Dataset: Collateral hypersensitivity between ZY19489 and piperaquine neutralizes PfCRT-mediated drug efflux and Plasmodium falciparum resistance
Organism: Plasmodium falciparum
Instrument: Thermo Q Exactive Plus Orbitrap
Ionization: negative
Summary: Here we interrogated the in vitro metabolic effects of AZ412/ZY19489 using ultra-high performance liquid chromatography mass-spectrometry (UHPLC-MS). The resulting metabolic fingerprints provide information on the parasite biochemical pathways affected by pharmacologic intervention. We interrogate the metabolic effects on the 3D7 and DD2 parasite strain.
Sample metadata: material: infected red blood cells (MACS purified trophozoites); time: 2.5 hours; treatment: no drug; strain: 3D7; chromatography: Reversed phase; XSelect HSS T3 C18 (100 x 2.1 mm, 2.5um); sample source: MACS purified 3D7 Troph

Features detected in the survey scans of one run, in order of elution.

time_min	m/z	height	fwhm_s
13.68	258.029	7.8e4	6
13.68	313.019	6.9e4	4
13.68	261.021	5.6e4	5
13.68	227.018	5.3e4	6
13.69	189.022	5.6e4	6
13.71	242.213	6.3e4	20
13.74	219.088	1.3e5	16
13.78	171.103	4.6e5	10
13.80	145.051	2.6e5	8
13.80	165.039	8.4e4	30
13.82	173.082	5.2e5	15
13.82	161.082	3.1e5	11
13.82	230.177	2.6e5	374
13.82	263.035	1.4e5	15
13.82	151.023	9.9e4	182
13.82	130.051	8.2e4	11
13.83	306.046	5.4e4	16
13.83	131.014	5.4e4	35
13.84	238.038	8.6e4	15
13.85	604.072	1.7e5	7
13.85	221.024	7.9e4	17
13.86	239.035	6.6e4	15
13.87	262.039	2.2e5	15
13.87	587.032	1.2e5	7
13.87	195.027	1.1e5	16
13.87	157.051	5.9e4	7
13.88	402.012	9.5e4	6
13.88	150.024	8.1e4	32
13.89	275.018	5.0e5	9
13.89	143.072	3.4e5	35
13.89	382.102	1.9e5	6
13.89	194.031	1.2e5	15
13.89	220.028	1.1e5	33
13.89	265.084	5.3e4	5
13.90	151.020	1.1e5	31
13.90	203.035	7.1e4	15
13.91	299.235	5.9e4	16
13.92	218.032	2.4e5	15
13.92	219.028	1.9e5	15
13.92	217.035	1.2e5	15
13.93	271.120	8.0e4	5
13.93	152.020	6.5e4	36
13.94	171.103	4.7e5	11
13.94	147.030	1.8e5	6
13.94	160.936	1.5e5	38
13.94	153.016	8.8e4	37
13.95	196.939	4.9e5	4
13.95	256.961	1.6e5	6
13.96	372.904	5.4e5	49
13.96	297.135	2.1e5	6
13.96	288.968	1.4e5	3
13.96	357.157	1.2e5	6
13.96	287.972	1.1e5	3
13.96	246.956	8.9e4	4
13.96	115.004	7.2e4	5
13.96	189.041	7.0e4	4
13.97	548.868	4.3e5	21
13.97	199.957	4.0e5	2
13.97	388.869	1.3e5	34
13.97	268.133	9.4e4	6
13.97	244.961	9.0e4	18
13.97	290.969	8.8e4	6
13.97	174.925	7.0e4	13
13.98	514.954	5.1e5	6
13.98	174.953	4.7e5	3
13.98	174.940	2.9e5	2
13.98	174.973	2.2e5	4
13.98	305.070	1.8e5	6
13.98	174.894	1.6e5	5
13.98	690.919	1.5e5	6
13.98	713.842	1.4e5	10
13.98	202.949	1.0e5	16
13.98	275.883	5.5e4	3
13.98	264.138	5.4e4	4
13.98	224.024	5.4e4	6
13.99	724.833	2.1e5	18
13.99	174.951	1.9e5	3
13.99	138.971	1.8e5	5
13.99	333.112	7.8e4	4
13.99	383.908	6.9e4	10
13.99	545.860	6.7e4	6
13.99	272.975	5.4e4	15
14.00	214.969	5.1e5	16
14.00	209.986	2.2e5	6
14.00	368.936	1.5e5	7
14.00	213.973	1.2e5	12
14.00	564.833	1.1e5	15
14.00	801.825	1.1e5	10
14.00	740.798	8.3e4	11
14.00	791.836	8.0e4	6
14.00	285.020	5.4e4	7
14.00	378.965	5.2e4	6
14.01	199.957	4.5e5	5
14.01	827.378	2.6e5	7
14.01	533.875	2.1e5	8
14.01	712.880	1.1e5	6
14.01	254.104	7.5e4	7
14.01	709.841	7.2e4	7
14.01	224.998	7.1e4	7
14.01	855.410	7.1e4	5
14.01	706.844	6.5e4	9
14.01	827.880	6.4e4	5
14.01	633.843	6.0e4	9
14.02	127.577	4.4e5	9
14.02	966.798	2.0e5	6
14.02	902.774	1.5e5	6
14.02	384.904	1.2e5	10
14.02	625.860	1.1e5	12
14.02	703.353	9.6e4	6
14.02	465.360	8.8e4	8
14.02	889.807	7.8e4	8
14.02	951.905	7.5e4	7
14.02	369.000	7.0e4	7
14.02	544.901	6.5e4	4
14.02	149.047	6.0e4	346
14.02	627.350	5.8e4	6
14.03	614.869	5.0e5	7
14.03	538.865	4.8e5	6
14.03	626.848	3.4e5	6
14.03	714.830	2.8e5	6
14.03	739.396	2.4e5	7
14.03	710.837	2.3e5	12
14.03	579.798	2.2e5	16
14.03	542.858	1.3e5	6
14.03	890.795	8.7e4	5
14.03	638.827	7.3e4	5
14.03	794.826	6.4e4	3
14.03	718.823	6.2e4	7
14.03	376.884	5.3e4	8
14.04	450.883	2.9e5	6
14.04	651.413	1.3e5	6
14.04	553.342	1.1e5	8
14.04	943.391	9.0e4	4
14.04	721.825	8.4e4	6
14.04	392.878	6.4e4	8
14.04	729.307	6.0e4	8
14.04	378.914	5.8e4	9
14.04	653.303	5.7e4	5
14.04	630.841	5.2e4	6
14.04	832.004	5.2e4	8
14.05	915.360	2.2e5	7
14.05	802.812	1.4e5	6
14.05	755.763	1.3e5	10
14.05	791.335	8.2e4	6
14.05	186.936	7.4e4	6
14.05	360.912	6.6e4	9
14.05	839.357	6.0e4	6
14.05	615.371	5.7e4	6
14.06	156.949	1.3e5	6
14.06	174.947	1.3e5	6
14.06	174.627	1.3e5	10
14.06	174.966	1.1e5	3
14.06	462.862	9.7e4	7
14.06	362.901	8.9e4	6
14.06	375.883	8.5e4	6
14.06	175.287	8.4e4	7
14.06	565.321	7.2e4	9
14.06	641.325	6.7e4	9
14.06	927.340	6.6e4	7
14.06	175.005	6.3e4	3
14.07	274.982	2.7e5	5
14.07	350.742	5.7e4	10
14.07	477.339	5.4e4	9
14.08	174.970	1.1e5	5
14.08	156.950	8.2e4	6
14.08	174.944	7.3e4	18
14.08	175.289	6.5e4	6
14.09	918.036	3.4e5	6
14.09	274.883	3.2e5	13
14.09	174.981	2.8e5	5
14.09	350.911	2.5e5	7
14.09	264.953	2.4e5	7
14.09	174.895	1.5e5	9
14.09	166.015	1.0e5	7
14.09	986.407	8.7e4	5
14.09	898.425	7.9e4	5
14.10	174.941	1.6e5	3
14.11	810.443	7.1e4	6
14.11	588.077	6.2e4	6
14.12	174.928	5.9e4	7
14.13	246.063	4.3e5	5
14.13	174.982	1.6e5	4
14.14	174.934	1.4e5	6
14.15	174.933	1.8e5	10
14.15	139.040	9.7e4	7
14.16	166.976	1.3e5	6
14.16	201.041	6.2e4	6
14.17	403.833	5.4e5	31
14.17	402.996	3.8e5	6
14.17	275.018	1.6e5	6
14.17	136.077	1.5e5	15
14.17	320.979	1.2e5	5
14.17	442.019	1.2e5	6
14.17	175.019	1.1e5	5
14.17	350.913	9.8e4	8
14.17	578.961	7.2e4	6
14.17	496.944	6.4e4	6
14.17	299.235	6.2e4	12
14.17	187.062	5.4e4	27
14.18	174.941	1.5e5	2
